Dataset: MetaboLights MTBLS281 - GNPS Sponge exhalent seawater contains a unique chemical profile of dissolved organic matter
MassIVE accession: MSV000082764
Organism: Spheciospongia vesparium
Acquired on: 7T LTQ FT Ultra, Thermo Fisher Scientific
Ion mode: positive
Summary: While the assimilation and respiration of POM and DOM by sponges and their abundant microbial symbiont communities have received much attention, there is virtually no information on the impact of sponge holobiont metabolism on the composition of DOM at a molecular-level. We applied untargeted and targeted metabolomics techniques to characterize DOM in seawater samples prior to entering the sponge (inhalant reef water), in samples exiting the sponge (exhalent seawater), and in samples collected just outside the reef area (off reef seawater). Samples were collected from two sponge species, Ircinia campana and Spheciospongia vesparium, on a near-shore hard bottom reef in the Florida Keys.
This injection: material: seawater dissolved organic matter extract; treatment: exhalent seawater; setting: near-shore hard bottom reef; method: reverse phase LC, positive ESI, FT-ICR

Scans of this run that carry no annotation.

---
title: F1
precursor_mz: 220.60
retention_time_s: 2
mz_array: [72.913, 93.036, 105.027, 109.070, 122.959, 124.944, 149.030, 150.028, 159.970, 160.979, 162.836, 175.032, 176.125, 177.955, 179.080, 190.004, 192.181, 193.006, 201.860, 203.226, 204.221, 204.926]
intensity_array: [321, 112, 76, 233, 96, 80, 153, 74, 370, 364, 136, 241, 156, 332, 137, 403, 538, 115, 549, 956, 268, 999]

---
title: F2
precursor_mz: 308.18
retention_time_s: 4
mz_array: [130.906, 133.037, 133.933, 145.972, 174.060, 179.905, 181.031, 197.986, 209.120, 227.076, 232.867, 238.862, 252.100, 253.217, 266.098, 280.203, 284.783, 290.244, 291.966, 293.757]
intensity_array: [70, 171, 60, 48, 39, 31, 34, 45, 33, 38, 21, 24, 999, 197, 55, 346, 23, 113, 57, 35]

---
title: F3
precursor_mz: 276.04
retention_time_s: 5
mz_array: [97.973, 166.136, 189.056, 191.117, 192.000, 205.000, 220.250, 229.238, 230.153, 231.205, 234.788, 247.241, 248.306, 258.052, 259.299]
intensity_array: [189, 687, 506, 229, 60, 49, 47, 344, 678, 268, 335, 408, 999, 243, 165]

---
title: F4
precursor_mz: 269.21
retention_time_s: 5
mz_array: [83.067, 128.907, 138.038, 168.087, 170.952, 199.114, 206.257, 212.015, 213.076, 224.016, 226.028, 240.963, 252.928]
intensity_array: [30, 48, 31, 40, 38, 25, 20, 266, 999, 52, 20, 92, 184]

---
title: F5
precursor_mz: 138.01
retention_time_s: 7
mz_array: [80.943, 91.000, 93.965, 94.947, 95.926, 110.035, 111.028, 120.953, 123.155]
intensity_array: [172, 31, 163, 513, 395, 999, 126, 120, 191]

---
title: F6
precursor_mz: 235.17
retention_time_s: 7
mz_array: [135.109, 149.956, 179.018, 188.953, 191.058, 192.963, 206.985, 217.151, 233.152]
intensity_array: [42, 21, 999, 88, 108, 68, 55, 221, 24]

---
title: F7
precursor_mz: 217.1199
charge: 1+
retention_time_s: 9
mz_array: [121.928, 123.083, 124.062, 134.005, 135.058, 136.112, 137.089, 149.028, 150.080, 161.206, 162.915, 172.180, 174.086, 175.047, 176.075, 177.012, 188.106, 188.968, 190.078, 199.090, 200.073, 202.143]
intensity_array: [58, 61, 59, 97, 86, 92, 122, 148, 77, 127, 78, 47, 52, 999, 893, 723, 61, 253, 631, 169, 496, 89]

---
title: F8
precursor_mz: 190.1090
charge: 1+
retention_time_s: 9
mz_array: [82.898, 107.011, 107.870, 108.961, 109.997, 110.966, 121.943, 122.998, 134.062, 135.958, 137.037, 147.058, 147.942, 148.987, 149.961, 161.171, 162.037, 163.016, 172.062, 173.032, 174.953, 180.959]
intensity_array: [31, 30, 83, 255, 47, 65, 101, 71, 51, 76, 70, 37, 344, 999, 696, 55, 80, 816, 27, 356, 38, 47]

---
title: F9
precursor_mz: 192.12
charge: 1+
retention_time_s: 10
mz_array: [97.969, 108.906, 109.977, 111.972, 122.961, 123.993, 124.969, 132.916, 135.978, 136.952, 138.083, 148.972, 150.012, 150.964, 151.927, 162.940, 164.035, 165.023, 170.968, 174.079, 174.955, 183.159]
intensity_array: [64, 207, 439, 171, 93, 148, 85, 70, 103, 110, 89, 384, 944, 999, 358, 135, 341, 520, 127, 137, 782, 100]

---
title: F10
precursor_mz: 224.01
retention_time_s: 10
mz_array: [150.009, 153.112, 163.028, 163.920, 165.047, 177.038, 177.990, 179.050, 180.024, 180.996, 182.038, 182.854, 191.019, 194.985, 196.162, 200.850, 203.234, 205.084, 206.010, 206.988, 210.004, 212.199]
intensity_array: [33, 38, 59, 70, 92, 65, 130, 64, 78, 77, 147, 999, 32, 87, 118, 67, 166, 198, 279, 87, 40, 31]

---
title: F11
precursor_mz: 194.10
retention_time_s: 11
mz_array: [109.939, 122.937, 123.961, 125.947, 134.085, 135.064, 138.028, 147.828, 149.035, 150.017, 151.039, 151.979, 152.916, 159.151, 162.014, 165.138, 166.015, 167.058, 172.932, 174.140, 176.033, 177.093]
intensity_array: [271, 92, 70, 61, 177, 134, 139, 166, 320, 105, 146, 999, 551, 53, 113, 56, 722, 82, 310, 114, 999, 403]

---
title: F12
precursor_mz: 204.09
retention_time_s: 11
mz_array: [125.924, 138.009, 143.994, 161.980, 162.988, 167.955, 175.919, 185.967, 186.955]
intensity_array: [679, 161, 57, 59, 43, 444, 61, 999, 23]

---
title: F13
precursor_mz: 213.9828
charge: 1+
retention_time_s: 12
mz_array: [86.009, 111.005, 112.014, 127.930, 152.989, 154.011, 155.005, 168.022, 168.954, 169.949, 171.165, 171.987, 172.827, 177.953, 181.997, 184.099, 185.173, 186.152, 187.096, 193.050, 195.075, 195.995]
intensity_array: [30, 22, 24, 189, 24, 55, 34, 94, 34, 69, 44, 166, 999, 22, 62, 32, 30, 129, 53, 68, 112, 284]

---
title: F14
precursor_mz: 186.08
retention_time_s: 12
mz_array: [59.929, 114.103, 126.000, 126.947, 137.939, 140.052, 141.983, 144.013, 144.943, 154.011, 156.118, 157.935, 168.030]
intensity_array: [46, 38, 328, 91, 124, 81, 131, 356, 74, 52, 49, 50, 999]

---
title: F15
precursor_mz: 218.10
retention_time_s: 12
mz_array: [84.047, 125.979, 138.021, 140.027, 158.141, 159.087, 159.957, 162.138, 167.956, 172.007, 173.147, 173.965, 175.171, 176.019, 176.886, 182.062, 186.030, 190.117, 199.951, 201.047]
intensity_array: [22, 211, 128, 40, 32, 49, 27, 20, 999, 47, 30, 39, 84, 158, 967, 23, 629, 181, 719, 74]

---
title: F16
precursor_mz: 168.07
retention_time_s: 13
mz_array: [97.929, 107.984, 121.993, 123.948, 125.912, 126.961, 136.098, 137.953, 139.909, 149.915, 150.937]
intensity_array: [38, 29, 24, 69, 999, 35, 23, 94, 97, 379, 29]

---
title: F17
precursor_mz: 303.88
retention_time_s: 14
mz_array: [218.873, 257.137, 258.035, 259.997, 261.206, 262.134, 262.818, 267.136, 275.010, 276.156, 280.773, 282.232, 283.214, 283.920, 285.179, 286.144, 292.068, 292.775]
intensity_array: [34, 45, 36, 21, 28, 37, 999, 25, 50, 24, 208, 22, 469, 32, 145, 112, 280, 20]

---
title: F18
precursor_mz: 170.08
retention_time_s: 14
mz_array: [59.940, 82.005, 109.887, 110.910, 112.088, 123.933, 125.965, 126.978, 127.958, 128.873, 138.005, 142.000, 148.920, 151.996, 153.031]
intensity_array: [26, 27, 233, 158, 27, 78, 66, 32, 839, 43, 35, 132, 40, 999, 85]

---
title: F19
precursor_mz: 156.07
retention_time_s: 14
mz_array: [96.030, 96.905, 100.056, 109.962, 113.917, 123.937, 127.918, 134.870, 137.939, 138.884, 156.072]
intensity_array: [69, 50, 21, 266, 999, 24, 110, 24, 657, 68, 141]

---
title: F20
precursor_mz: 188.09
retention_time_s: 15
mz_array: [59.975, 84.024, 99.919, 109.935, 111.001, 125.900, 128.013, 129.036, 141.965, 143.985, 145.986, 146.905, 148.033, 151.993, 155.937, 158.030, 159.982, 161.032, 165.182, 167.217, 170.029, 170.981]
intensity_array: [61, 43, 42, 59, 103, 502, 218, 98, 156, 82, 267, 113, 28, 134, 52, 33, 143, 133, 28, 42, 999, 62]

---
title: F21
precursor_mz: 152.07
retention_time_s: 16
mz_array: [82.922, 96.021, 105.988, 107.966, 109.036, 109.954, 110.933, 111.953, 123.926, 125.131, 130.854, 133.960, 135.036, 139.961]
intensity_array: [363, 26, 24, 22, 26, 999, 157, 20, 190, 25, 37, 215, 65, 23]

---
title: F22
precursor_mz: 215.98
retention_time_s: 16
mz_array: [121.857, 125.943, 138.128, 156.176, 157.091, 158.007, 160.129, 169.990, 171.051, 172.162, 173.026, 174.206, 174.871, 182.996, 184.054, 185.951, 187.124, 188.083, 189.116, 197.186, 197.999, 198.912]
intensity_array: [25, 32, 34, 44, 21, 24, 27, 58, 55, 38, 55, 176, 999, 42, 91, 25, 75, 200, 45, 129, 314, 86]

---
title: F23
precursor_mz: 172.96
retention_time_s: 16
mz_array: [131.034, 131.825, 140.942, 145.080, 155.022]
intensity_array: [42, 999, 34, 22, 112]

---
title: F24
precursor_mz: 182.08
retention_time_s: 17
mz_array: [85.037, 95.941, 100.043, 107.998, 110.007, 112.101, 114.054, 122.009, 123.012, 123.837, 126.079, 136.019, 137.940, 138.972, 139.943, 140.873, 149.960, 153.010, 154.129, 154.829, 159.093, 163.963]
intensity_array: [28, 60, 36, 58, 184, 37, 30, 135, 62, 62, 51, 258, 167, 86, 919, 469, 305, 44, 474, 39, 42, 999]

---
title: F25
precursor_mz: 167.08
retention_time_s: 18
mz_array: [93.068, 96.925, 107.041, 108.935, 110.884, 121.083, 123.011, 123.910, 124.931, 125.847, 134.920, 138.967, 139.832, 146.037, 148.936, 149.967]
intensity_array: [22, 36, 58, 34, 242, 82, 75, 71, 999, 487, 22, 265, 51, 22, 440, 125]

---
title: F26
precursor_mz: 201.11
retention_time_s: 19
mz_array: [108.980, 111.027, 112.976, 126.984, 127.842, 129.048, 141.027, 141.937, 145.125, 155.098, 156.053, 157.038, 158.007, 158.942, 159.899, 165.188, 169.198, 173.041, 182.990, 184.017, 188.913]
intensity_array: [62, 99, 33, 56, 26, 379, 49, 28, 31, 96, 30, 87, 26, 196, 990, 41, 75, 187, 999, 64, 27]

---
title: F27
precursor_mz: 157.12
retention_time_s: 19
mz_array: [69.072, 81.018, 95.010, 96.975, 99.029, 110.962, 113.002, 114.020, 114.925, 115.862, 121.003, 125.006, 129.148, 136.058, 138.960, 140.055]
intensity_array: [23, 27, 58, 134, 24, 149, 53, 38, 127, 74, 93, 70, 96, 20, 999, 37]

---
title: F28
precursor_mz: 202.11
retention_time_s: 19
mz_array: [83.894, 100.972, 113.967, 125.991, 128.099, 128.890, 129.877, 141.945, 143.118, 156.066, 157.999, 159.003, 159.924, 160.874, 161.842, 166.089, 169.855, 173.134, 174.103, 175.009, 183.959, 185.102]
intensity_array: [97, 54, 133, 363, 38, 40, 71, 265, 75, 168, 109, 52, 217, 309, 49, 53, 179, 39, 412, 134, 999, 152]

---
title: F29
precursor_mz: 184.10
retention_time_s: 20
mz_array: [100.086, 102.032, 109.951, 112.026, 114.001, 123.871, 124.996, 126.000, 128.160, 137.908, 139.104, 141.987, 142.866, 151.901, 155.966, 166.029, 167.045, 169.942]
intensity_array: [31, 24, 32, 37, 26, 247, 72, 60, 28, 86, 20, 999, 332, 161, 171, 606, 64, 23]

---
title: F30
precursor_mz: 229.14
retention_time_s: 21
mz_array: [124.001, 128.911, 140.012, 147.077, 148.983, 156.892, 167.158, 169.115, 169.994, 172.982, 183.048, 186.999, 188.008, 193.198, 196.939, 200.140, 201.075, 202.211, 205.896, 211.038, 212.043, 214.126]
intensity_array: [34, 174, 24, 97, 37, 45, 33, 46, 108, 56, 73, 88, 330, 101, 40, 27, 274, 45, 27, 999, 43, 31]

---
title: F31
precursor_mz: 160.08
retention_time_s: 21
mz_array: [59.973, 70.067, 72.003, 87.867, 89.966, 96.936, 97.977, 98.859, 99.899, 103.013, 113.931, 115.847, 117.061, 117.990, 127.065, 128.039, 132.002, 133.153, 133.948, 141.856, 142.962]
intensity_array: [99, 45, 45, 69, 50, 52, 209, 23, 96, 39, 324, 223, 51, 80, 59, 303, 404, 54, 35, 999, 35]

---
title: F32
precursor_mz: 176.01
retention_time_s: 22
mz_array: [81.042, 83.032, 98.040, 104.916, 108.978, 114.865, 117.035, 117.989, 119.883, 129.925, 132.095, 133.143, 133.903, 134.931, 136.096, 139.880, 147.997, 149.041, 154.851, 157.145, 157.928, 158.946]
intensity_array: [41, 37, 55, 50, 58, 37, 47, 247, 163, 189, 47, 254, 695, 465, 88, 82, 953, 224, 124, 48, 999, 134]

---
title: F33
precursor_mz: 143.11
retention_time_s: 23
mz_array: [82.928, 84.995, 96.940, 99.034, 100.004, 100.924, 101.945, 107.044, 110.947, 114.894, 124.932, 126.034]
intensity_array: [71, 25, 262, 25, 29, 123, 188, 24, 226, 65, 999, 28]

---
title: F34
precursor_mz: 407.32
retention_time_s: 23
mz_array: [203.949, 279.033, 321.340, 323.396, 327.373, 329.248, 331.261, 343.248, 345.676, 353.074, 361.126, 362.282, 362.983, 371.270, 371.836, 380.289, 389.209, 392.461, 397.886]
intensity_array: [31, 36, 49, 62, 60, 91, 132, 38, 65, 49, 145, 108, 99, 97, 57, 39, 999, 74, 155]

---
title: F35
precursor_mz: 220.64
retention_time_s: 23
mz_array: [108.900, 110.883, 135.898, 137.064, 150.026, 161.011, 162.069, 165.177, 173.907, 175.168, 176.189, 176.919, 177.940, 178.893, 179.861, 184.078, 187.810, 192.106, 193.047, 202.043, 202.987, 203.983]
intensity_array: [66, 53, 81, 50, 58, 217, 50, 48, 159, 314, 59, 294, 340, 518, 60, 62, 48, 307, 195, 810, 999, 99]

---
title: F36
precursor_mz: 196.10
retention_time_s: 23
mz_array: [91.967, 111.893, 121.923, 124.084, 128.118, 135.024, 136.102, 137.032, 140.041, 149.125, 150.093, 151.137, 152.096, 153.952, 154.861, 163.896, 167.126, 168.031, 176.950, 177.957, 179.007, 184.224]
intensity_array: [31, 31, 41, 42, 33, 38, 73, 116, 32, 28, 111, 121, 43, 822, 626, 124, 61, 307, 38, 999, 177, 57]

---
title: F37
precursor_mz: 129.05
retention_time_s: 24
mz_array: [66.983, 68.960, 71.050, 82.933, 83.878, 86.043, 88.008, 96.964, 100.887, 101.906, 110.873, 111.927]
intensity_array: [22, 31, 33, 490, 28, 28, 68, 207, 117, 109, 999, 154]

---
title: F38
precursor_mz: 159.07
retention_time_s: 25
mz_array: [71.981, 81.042, 82.909, 84.959, 90.917, 99.070, 101.991, 103.050, 112.948, 113.996, 114.845, 116.978, 117.901, 123.047, 126.975, 128.973, 129.981, 131.090, 140.984, 142.151, 150.010]
intensity_array: [54, 28, 65, 28, 36, 163, 176, 23, 218, 58, 128, 87, 164, 20, 234, 35, 24, 104, 999, 41, 29]

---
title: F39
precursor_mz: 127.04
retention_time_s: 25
mz_array: [70.960, 81.013, 82.994, 84.029, 84.956, 96.858, 100.037, 108.867]
intensity_array: [53, 47, 54, 24, 111, 23, 46, 999]

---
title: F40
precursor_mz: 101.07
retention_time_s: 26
mz_array: [58.986, 69.918, 73.059, 82.873, 84.106]
intensity_array: [423, 25, 79, 999, 157]

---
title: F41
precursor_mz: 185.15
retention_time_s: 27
mz_array: [58.946, 85.063, 96.921, 106.984, 111.021, 121.125, 123.067, 124.895, 125.889, 129.042, 139.181, 139.940, 140.850, 142.013, 143.011, 143.864, 149.105, 152.984, 155.144, 157.021, 166.961, 167.895]
intensity_array: [35, 27, 31, 77, 104, 40, 41, 140, 39, 55, 98, 42, 164, 44, 81, 228, 294, 99, 26, 103, 999, 68]

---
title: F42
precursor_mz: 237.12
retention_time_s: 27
mz_array: [110.910, 135.018, 151.000, 163.051, 176.984, 178.067, 178.884, 179.973, 181.072, 191.069, 193.111, 193.974, 194.977, 195.901, 201.039, 205.112, 209.046, 213.812, 218.211, 219.079, 220.006, 222.142]
intensity_array: [27, 33, 31, 58, 196, 232, 26, 56, 42, 141, 52, 44, 263, 77, 64, 38, 250, 29, 28, 999, 80, 28]

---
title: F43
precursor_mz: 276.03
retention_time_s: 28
mz_array: [135.063, 190.181, 204.154, 207.870, 215.080, 216.228, 218.061, 225.955, 230.044, 230.834, 232.150, 232.909, 233.835, 234.969, 239.233, 245.993, 247.152, 248.223, 257.171, 258.065, 259.011, 260.261]
intensity_array: [97, 53, 90, 58, 84, 177, 77, 67, 146, 82, 82, 115, 191, 268, 116, 155, 57, 244, 127, 999, 67, 59]

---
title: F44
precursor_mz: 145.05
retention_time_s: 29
mz_array: [68.896, 70.984, 84.977, 85.912, 96.971, 99.017, 100.045, 103.000, 103.926, 112.959, 115.018, 117.049, 124.072, 126.979]
intensity_array: [37, 80, 54, 21, 64, 308, 21, 183, 162, 34, 61, 42, 60, 999]

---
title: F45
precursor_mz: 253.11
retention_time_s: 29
mz_array: [126.033, 160.912, 162.057, 165.128, 167.058, 175.160, 182.075, 193.122, 194.039, 197.077, 199.179, 206.169, 206.973, 209.260, 211.025, 211.845, 217.025, 221.184, 225.116, 234.078, 234.997, 236.163]
intensity_array: [29, 27, 36, 25, 35, 54, 73, 190, 86, 160, 30, 51, 246, 39, 111, 119, 150, 34, 108, 41, 999, 69]

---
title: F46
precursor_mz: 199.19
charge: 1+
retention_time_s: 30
mz_array: [82.954, 97.064, 110.964, 112.872, 121.027, 125.078, 139.127, 139.876, 149.117, 152.076, 153.076, 154.871, 156.979, 157.938, 163.069, 166.996, 169.103, 171.107, 172.172, 181.065, 182.094]
intensity_array: [23, 52, 65, 40, 26, 46, 30, 26, 58, 20, 98, 91, 136, 704, 173, 84, 29, 207, 22, 999, 183]

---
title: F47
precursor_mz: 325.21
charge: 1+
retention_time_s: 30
mz_array: [197.249, 225.089, 247.225, 251.071, 266.901, 268.140, 269.138, 278.968, 280.071, 283.246, 283.953, 288.332, 297.251, 302.762, 304.839, 307.036, 310.326, 312.061]
intensity_array: [25, 54, 33, 26, 36, 297, 999, 68, 121, 39, 96, 35, 30, 24, 42, 264, 21, 60]

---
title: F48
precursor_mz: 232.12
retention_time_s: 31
mz_array: [108.143, 126.076, 140.032, 154.879, 160.992, 168.002, 171.960, 173.146, 182.148, 183.945, 185.970, 187.183, 188.053, 189.936, 190.865, 195.842, 199.989, 203.238, 204.118, 205.054, 209.030, 213.968]
intensity_array: [64, 194, 73, 76, 172, 102, 86, 66, 93, 86, 200, 69, 128, 320, 334, 118, 342, 65, 376, 122, 91, 999]

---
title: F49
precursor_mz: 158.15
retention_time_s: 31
mz_array: [57.051, 83.981, 87.053, 88.070, 96.931, 98.028, 101.949, 106.871, 111.903, 112.940, 113.980, 114.978, 115.874, 116.888, 126.068, 130.105, 139.890, 141.042]
intensity_array: [31, 34, 24, 28, 38, 62, 240, 200, 96, 31, 38, 27, 85, 999, 53, 108, 313, 81]

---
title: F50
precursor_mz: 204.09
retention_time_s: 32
mz_array: [83.901, 125.919, 138.031, 143.939, 148.051, 158.001, 162.104, 167.968, 176.126, 186.026, 187.044]
intensity_array: [30, 682, 128, 67, 23, 42, 48, 400, 114, 999, 31]

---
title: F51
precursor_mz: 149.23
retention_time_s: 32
mz_array: [87.111, 92.942, 102.945, 103.866, 105.142, 106.972, 108.091, 113.128, 120.946, 122.152, 127.956, 129.083, 130.988, 131.931, 132.833]
intensity_array: [32, 187, 131, 87, 111, 318, 343, 55, 999, 72, 87, 343, 419, 314, 22]

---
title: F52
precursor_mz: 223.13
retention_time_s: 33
mz_array: [106.932, 108.901, 122.997, 136.038, 137.057, 138.072, 149.074, 151.076, 153.126, 163.018, 163.945, 165.036, 167.128, 177.057, 181.028, 182.040, 187.032, 195.019, 196.224, 205.082, 206.063, 207.249]
intensity_array: [77, 69, 65, 51, 70, 40, 44, 44, 86, 336, 40, 84, 57, 290, 287, 177, 125, 236, 58, 999, 158, 58]

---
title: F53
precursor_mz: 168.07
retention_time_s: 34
mz_array: [95.907, 97.987, 107.939, 123.961, 124.976, 125.992, 126.847, 138.065, 140.026, 149.949, 151.062]
intensity_array: [24, 34, 48, 75, 23, 999, 36, 81, 79, 391, 31]

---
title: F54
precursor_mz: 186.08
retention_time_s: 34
mz_array: [59.989, 113.921, 125.970, 137.977, 140.005, 141.915, 143.940, 144.817, 149.981, 153.922, 155.816, 158.005, 167.945, 169.171]
intensity_array: [26, 34, 299, 123, 106, 63, 206, 24, 35, 57, 31, 47, 999, 26]

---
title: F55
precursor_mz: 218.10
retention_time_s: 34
mz_array: [83.946, 125.831, 130.108, 137.937, 146.914, 157.970, 159.062, 162.129, 167.910, 172.036, 173.038, 173.983, 175.026, 176.068, 176.922, 182.093, 186.004, 188.119, 190.119, 191.225, 200.025, 203.109]
intensity_array: [32, 158, 25, 236, 24, 24, 134, 40, 999, 62, 51, 82, 64, 240, 356, 25, 575, 35, 101, 42, 865, 37]

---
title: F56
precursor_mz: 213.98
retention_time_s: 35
mz_array: [70.970, 114.111, 122.081, 124.164, 127.983, 135.997, 141.125, 142.012, 153.982, 155.099, 156.083, 157.987, 165.988, 168.032, 171.994, 172.857, 177.158, 182.000, 186.060, 195.048, 196.071, 197.072]
intensity_array: [64, 62, 58, 75, 418, 64, 57, 73, 224, 73, 66, 570, 100, 217, 211, 999, 98, 61, 326, 333, 820, 109]

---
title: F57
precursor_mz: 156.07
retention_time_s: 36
mz_array: [84.065, 86.067, 95.919, 97.956, 99.986, 110.071, 111.036, 112.013, 112.955, 113.900, 114.915, 124.066, 128.070, 137.892, 139.072]
intensity_array: [24, 20, 58, 33, 46, 250, 63, 39, 20, 999, 46, 33, 195, 700, 80]

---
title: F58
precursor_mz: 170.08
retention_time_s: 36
mz_array: [81.910, 98.018, 109.885, 111.002, 112.017, 123.940, 125.038, 126.020, 127.996, 137.961, 142.029, 149.029, 152.021, 152.870]
intensity_array: [22, 57, 126, 85, 28, 91, 53, 37, 999, 33, 146, 25, 989, 69]

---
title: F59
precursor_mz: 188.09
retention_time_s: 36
mz_array: [84.084, 93.993, 110.100, 111.023, 116.058, 125.099, 125.891, 128.090, 128.942, 129.934, 140.008, 142.070, 143.967, 146.084, 146.957, 148.132, 156.042, 158.043, 159.902, 161.083, 170.074, 171.116]
intensity_array: [75, 36, 66, 66, 35, 24, 427, 85, 92, 25, 24, 269, 177, 167, 116, 41, 57, 44, 171, 62, 999, 224]

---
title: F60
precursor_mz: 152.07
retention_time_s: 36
mz_array: [82.987, 88.033, 95.928, 106.087, 107.118, 108.005, 109.079, 109.892, 110.974, 112.054, 124.035, 125.027, 133.884, 135.057]
intensity_array: [314, 22, 55, 32, 43, 28, 20, 999, 122, 46, 267, 107, 358, 121]
